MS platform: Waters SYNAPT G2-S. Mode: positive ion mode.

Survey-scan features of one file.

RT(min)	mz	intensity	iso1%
2.79	500.017	6.6e2	-
2.79	195.098	5.9e2	-
2.79	360.194	9.8e2	21
2.79	554.016	8.8e2	-
2.79	148.003	6.1e2	-
2.81	445.020	8.7e2	-
2.81	1191.996	6.8e2	-
2.82	308.686	6.7e2	-
2.82	606.016	9.3e2	-
2.83	662.007	1.1e3	-
2.83	709.018	7.9e2	-
2.83	315.204	6.8e2	25
2.83	292.117	6.1e2	-
2.84	338.024	1.3e3	-
2.84	553.015	1.0e3	-
2.84	505.008	7.4e2	-
2.85	658.014	1.2e3	-
2.85	609.011	1.3e3	-
2.85	471.519	5.6e2	-
2.85	409.252	6.2e2	-
2.85	448.218	5.8e2	-
2.86	608.007	7.3e2	-
2.86	1193.996	7.2e2	36
2.86	331.188	6.6e2	-
2.86	450.013	1.0e3	-
2.86	477.226	6.6e2	-
2.86	1191.992	6.3e2	-
2.87	393.020	1.0e3	-
2.87	359.134	6.0e2	-
2.87	198.632	5.6e2	-
2.87	473.517	5.8e2	-
2.91	500.015	9.2e2	-
2.91	315.204	7.9e2	-
2.93	148.001	9.7e2	-
2.93	377.145	7.0e2	-
2.93	874.004	6.6e2	-
2.94	336.028	6.3e2	-
2.94	656.019	7.3e2	-
2.95	603.019	1.1e3	-
2.95	227.122	8.1e2	-
2.95	1192.003	5.8e2	-
2.97	606.014	9.9e2	-
2.98	325.186	7.2e2	-
2.98	553.014	5.9e2	-
2.99	556.011	6.6e2	-
2.99	340.021	1.0e3	-
2.99	1193.998	6.6e2	-
3.00	395.019	6.5e2	-
3.01	1195.990	5.9e2	-
3.02	268.160	7.5e2	-
3.02	365.186	7.7e2	-
3.02	1191.995	5.6e2	43
3.02	603.020	1.0e3	-
3.04	505.009	6.3e2	-
3.05	447.221	1.2e3	-
3.05	148.002	8.1e2	-
3.05	608.013	7.5e2	-
3.06	1194.001	6.2e2	-
3.06	274.658	6.1e2	-
3.07	717.004	1.2e3	-
3.07	450.014	1.1e3	-
3.07	472.519	8.7e2	-
3.07	238.623	6.3e2	-
3.07	195.098	5.9e2	-
3.07	448.216	7.6e2	-
3.09	245.125	7.0e2	18
3.14	336.027	6.4e2	-
3.16	239.121	9.3e2	-
3.16	391.023	9.2e2	-
3.16	662.008	1.1e3	-
3.18	391.026	6.1e2	-
3.19	1034.994	6.2e2	-
3.19	1193.991	7.1e2	-
3.20	505.007	5.6e2	-
3.22	342.018	5.6e2	-
3.22	1197.988	5.6e2	-
3.22	239.124	6.1e2	-
3.23	553.018	9.4e2	-
3.23	473.518	7.2e2	-
3.23	205.148	5.8e2	-
3.23	268.161	7.2e2	-
3.23	551.016	6.3e2	-
3.24	1195.995	7.6e2	-
3.24	550.020	8.4e2	-
3.24	447.016	6.7e2	-
3.25	603.018	1.1e3	-
3.25	395.018	5.8e2	-
3.25	711.021	1.3e3	-
3.25	716.011	6.8e2	-
3.27	391.023	9.7e2	-
3.28	175.613	8.7e2	-
3.28	442.025	1.3e3	-
3.28	710.014	9.8e2	-
3.28	471.519	7.3e2	-
3.29	603.024	7.0e2	-
3.29	463.210	6.3e2	-
3.29	527.514	5.6e2	-
3.32	445.020	9.2e2	-
3.35	331.188	5.8e2	-
3.35	554.016	8.4e2	-
3.35	336.028	6.9e2	-
3.35	709.017	7.0e2	-
3.36	1193.998	6.6e2	-
3.36	553.015	6.7e2	-
3.36	315.204	8.1e2	-
3.36	500.015	7.2e2	-
3.37	717.004	1.0e3	-
3.37	448.219	7.5e2	-
3.37	472.518	6.4e2	-
3.37	268.159	8.2e2	-
3.37	238.626	7.1e2	-
3.39	1191.995	7.2e2	-
3.39	409.249	6.6e2	-
3.39	175.614	5.8e2	-
3.40	148.002	9.3e2	-
3.40	498.020	5.7e2	-
3.42	550.021	6.9e2	-
3.44	479.204	1.2e3	-
3.44	175.612	7.9e2	-
3.44	245.126	7.4e2	-
3.45	165.009	5.6e2	-
3.46	662.009	9.0e2	-
3.46	450.016	9.0e2	-
3.47	553.018	7.2e2	-
3.47	422.205	6.9e2	-
3.51	195.099	7.1e2	-
3.51	709.019	6.5e2	-
3.51	1196.000	5.8e2	-
3.52	325.187	7.2e2	-
3.52	268.159	7.1e2	-
3.52	308.684	6.2e2	-
3.52	463.210	6.1e2	23
3.52	473.518	6.8e2	-
3.53	716.005	1.1e3	-
3.53	550.018	6.1e2	-
3.54	1193.992	7.5e2	-
3.54	551.017	7.9e2	-
3.58	205.147	6.8e2	-
3.58	710.015	6.3e2	-
3.58	274.660	7.0e2	-
3.58	150.102	5.9e2	-
3.58	377.145	5.9e2	-
3.59	709.018	8.5e2	-
3.59	239.124	7.0e2	-
3.60	360.196	6.6e2	-
3.60	662.008	8.9e2	-
3.61	331.189	6.1e2	-
3.61	391.025	8.7e2	-
3.63	505.009	6.1e2	-
3.65	553.014	7.4e2	-
3.65	447.234	5.6e2	-
3.68	391.023	9.8e2	-
3.69	148.001	8.2e2	-
3.69	714.010	1.3e3	-
3.70	377.145	7.0e2	-
3.70	479.203	1.0e3	34
3.70	239.122	5.7e2	-
3.72	498.020	7.2e2	-
3.72	395.017	7.0e2	-
3.73	471.520	6.6e2	-
3.73	662.009	9.7e2	20
3.73	658.015	1.3e3	-
3.74	447.018	6.2e2	-
3.74	656.017	6.2e2	-
3.75	446.234	1.2e3	-
3.75	604.018	6.4e2	-
3.75	473.518	6.4e2	-
3.75	710.015	6.1e2	-
3.75	448.219	6.7e2	-
3.76	347.136	6.7e2	-
3.76	274.659	6.6e2	-
3.76	331.188	5.7e2	-
3.80	175.614	6.7e2	34
3.80	472.518	6.9e2	-
3.81	198.632	6.3e2	-
3.81	130.077	5.9e2	-
3.81	555.016	5.9e2	-
3.82	445.021	8.3e2	-
3.82	550.020	8.8e2	-
3.82	238.625	7.2e2	-
3.83	554.014	1.3e3	-
3.83	148.000	8.4e2	-
3.83	608.009	6.1e2	-
3.83	502.012	5.8e2	-
3.84	377.147	5.6e2	-
3.84	500.016	8.1e2	-
3.85	477.227	6.0e2	-
3.85	1195.995	8.8e2	-
3.86	553.018	5.7e2	-
3.87	268.159	7.6e2	-
3.87	245.126	5.7e2	-
3.91	165.009	6.3e2	-
3.91	360.195	1.1e3	20
3.92	227.122	7.9e2	-
3.92	656.022	5.9e2	-
3.92	1193.994	6.0e2	-
3.92	1192.010	5.7e2	-
3.94	447.017	7.6e2	-
3.94	130.077	5.8e2	-
3.94	709.020	6.7e2	-
3.94	608.014	7.0e2	-
3.95	606.015	8.2e2	-
3.95	445.022	6.4e2	-
3.95	148.000	7.1e2	-
3.96	391.023	1.1e3	-
3.97	205.148	1.1e3	-
3.97	274.661	8.0e2	-
3.97	409.249	6.3e2	-
3.98	609.010	1.2e3	-
3.98	125.099	6.9e2	-
4.01	175.612	7.5e2	-
4.02	712.009	1.1e3	-
4.03	292.117	5.6e2	-
4.03	268.159	7.6e2	-
4.03	331.188	6.4e2	-
4.03	238.625	7.7e2	-
4.04	150.102	5.8e2	-
4.04	662.016	8.2e2	-
4.04	710.019	6.8e2	-
4.06	448.221	8.8e2	-
4.06	717.009	6.3e2	-
4.06	148.002	7.9e2	-
4.06	712.013	1.4e3	-
4.06	377.145	8.2e2	-
4.08	227.122	7.4e2	-
4.08	505.011	6.3e2	-
4.09	238.625	5.7e2	-
4.10	498.020	6.6e2	-
4.11	554.014	1.1e3	-
4.11	709.022	8.1e2	-
4.12	473.517	5.6e2	-
4.12	500.015	6.9e2	-
4.14	389.028	6.6e2	-
4.14	448.216	6.4e2	35
4.15	660.013	1.3e3	-
4.16	472.516	5.8e2	-
4.17	125.099	1.0e3	-
4.17	331.192	6.3e2	-
4.18	717.015	6.0e2	-
4.19	409.250	6.7e2	-
4.20	205.147	7.7e2	-
4.20	477.224	5.9e2	-
4.21	359.133	6.9e2	-
4.24	716.005	7.5e2	-
4.24	605.023	8.2e2	-
4.24	448.217	8.2e2	-
4.25	556.012	8.1e2	-
4.25	656.017	6.8e2	-
4.25	268.159	6.8e2	-
4.26	445.020	6.7e2	-
4.26	1195.996	6.0e2	-
4.26	604.018	5.7e2	-
4.26	148.000	7.5e2	-
4.27	447.017	9.3e2	-
4.27	165.009	6.5e2	-
4.28	125.099	1.0e3	-
4.28	331.188	9.3e2	-
4.28	391.025	8.3e2	-
4.28	359.135	6.0e2	-
4.28	239.123	8.2e2	-
4.28	245.126	6.2e2	-
4.29	660.012	1.4e3	-
4.29	551.019	6.0e2	-
4.30	1193.997	6.7e2	-
4.30	315.114	8.4e2	-
4.31	148.001	8.2e2	-
4.31	471.520	7.4e2	-
4.31	238.625	7.3e2	-
4.32	472.516	5.8e2	-
4.32	447.237	5.6e2	-
4.32	717.004	1.0e3	-
4.32	336.028	6.3e2	-
4.32	606.014	8.5e2	-
4.32	710.015	6.9e2	-
4.32	227.122	6.9e2	-
4.32	165.009	6.3e2	-
4.33	377.145	9.1e2	-
4.33	505.009	6.8e2	-
4.33	472.522	6.4e2	-
4.33	603.020	1.2e3	-
4.35	662.010	1.1e3	-
4.35	422.203	6.0e2	-
4.35	716.010	7.6e2	-
4.36	463.213	6.1e2	-
4.36	553.017	7.7e2	-
4.36	391.023	1.0e3	-
4.36	661.013	5.6e2	-
4.37	470.524	5.6e2	-
4.38	333.124	1.0e3	-
4.38	331.187	7.0e2	-
4.38	130.077	6.2e2	-
4.39	175.613	8.0e2	-
4.39	550.020	7.4e2	-
4.39	710.016	6.3e2	-
4.39	69.029	1.2e3	-
4.42	604.017	8.9e2	-
4.42	361.152	7.2e2	-
4.42	550.026	6.7e2	-
4.43	477.225	6.6e2	-
4.43	447.237	5.8e2	-
4.46	716.012	6.6e2	-
4.46	268.158	6.1e2	44
4.46	308.684	5.6e2	-
4.47	359.136	6.7e2	-
4.47	472.519	6.2e2	-
4.47	342.019	5.7e2	-
4.47	606.018	8.3e2	-
4.47	551.019	5.8e2	-
4.48	336.027	5.7e2	-
4.49	205.147	7.6e2	-
4.49	498.019	7.4e2	-
4.50	500.016	7.9e2	-
4.50	391.023	8.9e2	-
4.51	470.522	6.1e2	-
4.52	658.015	1.3e3	-
4.52	717.010	8.7e2	-
4.53	238.625	7.4e2	-
4.53	463.211	5.8e2	-
4.53	205.148	8.5e2	28
4.53	1195.995	6.3e2	-
4.53	505.013	5.9e2	-
4.53	175.613	7.4e2	-
4.54	125.099	1.1e3	-
4.54	553.015	6.4e2	-
4.54	165.009	6.1e2	-
4.54	292.116	5.8e2	-
4.57	472.519	7.5e2	27
4.57	239.123	7.1e2	-
4.59	554.014	1.3e3	-
4.59	709.018	7.3e2	-
4.59	195.098	8.1e2	-
4.59	473.517	7.4e2	-
4.59	365.182	9.5e2	-
4.59	239.121	7.5e2	-
4.59	360.194	7.3e2	-
4.60	450.013	9.1e2	-
4.61	716.010	7.0e2	-
4.61	474.515	5.6e2	-
4.61	477.228	5.9e2	-
4.61	245.125	9.4e2	-
4.61	175.612	9.0e2	-
4.62	656.018	6.3e2	-
4.62	606.015	8.2e2	-
4.62	608.010	6.4e2	-
4.63	709.018	8.5e2	65
4.68	410.235	6.7e2	-
4.68	331.189	1.0e3	-
4.69	274.660	8.1e2	-
4.69	377.145	6.7e2	-
4.70	130.077	7.9e2	-
4.70	473.517	5.9e2	-
4.70	409.249	6.7e2	-
4.70	361.152	6.2e2	-
4.70	238.627	5.6e2	-
4.71	611.008	6.2e2	-
4.72	391.024	9.5e2	-
4.72	606.011	7.4e2	-
4.72	239.121	8.1e2	-
4.72	227.121	8.0e2	-
4.72	608.010	7.0e2	-
4.72	505.009	8.8e2	-
4.72	422.201	6.3e2	-
4.73	340.021	1.3e3	-
4.73	360.194	6.5e2	-
4.73	656.020	6.0e2	-
4.74	1193.994	7.7e2	-
4.74	377.145	6.6e2	-
4.74	662.007	1.1e3	-
4.74	716.011	6.7e2	-
4.75	331.188	8.8e2	-
4.76	553.013	7.1e2	-
4.76	150.102	6.8e2	-
4.76	69.029	1.3e3	-
4.76	709.016	6.7e2	-
4.76	395.018	7.9e2	-
4.77	463.212	7.0e2	-
4.77	471.519	6.6e2	-
4.77	604.015	6.3e2	-
4.79	1191.998	7.0e2	-
4.79	662.009	9.9e2	-
4.79	205.147	8.4e2	-
4.80	710.016	6.0e2	-
4.80	1195.995	7.1e2	-
4.81	175.613	1.3e3	-
4.81	391.026	8.5e2	-
4.81	664.007	6.3e2	-
4.83	422.205	6.5e2	-
4.84	553.017	8.0e2	-
4.84	274.660	8.6e2	-
4.85	445.020	7.4e2	-
4.85	205.147	1.3e3	-
4.85	130.077	5.9e2	-
4.85	450.014	8.8e2	-
4.87	716.005	1.1e3	-
4.87	473.517	6.8e2	-
4.87	198.631	6.4e2	-
4.90	716.999	6.3e2	-
4.91	165.009	6.0e2	-
4.91	148.001	8.8e2	-
4.91	331.188	8.5e2	-
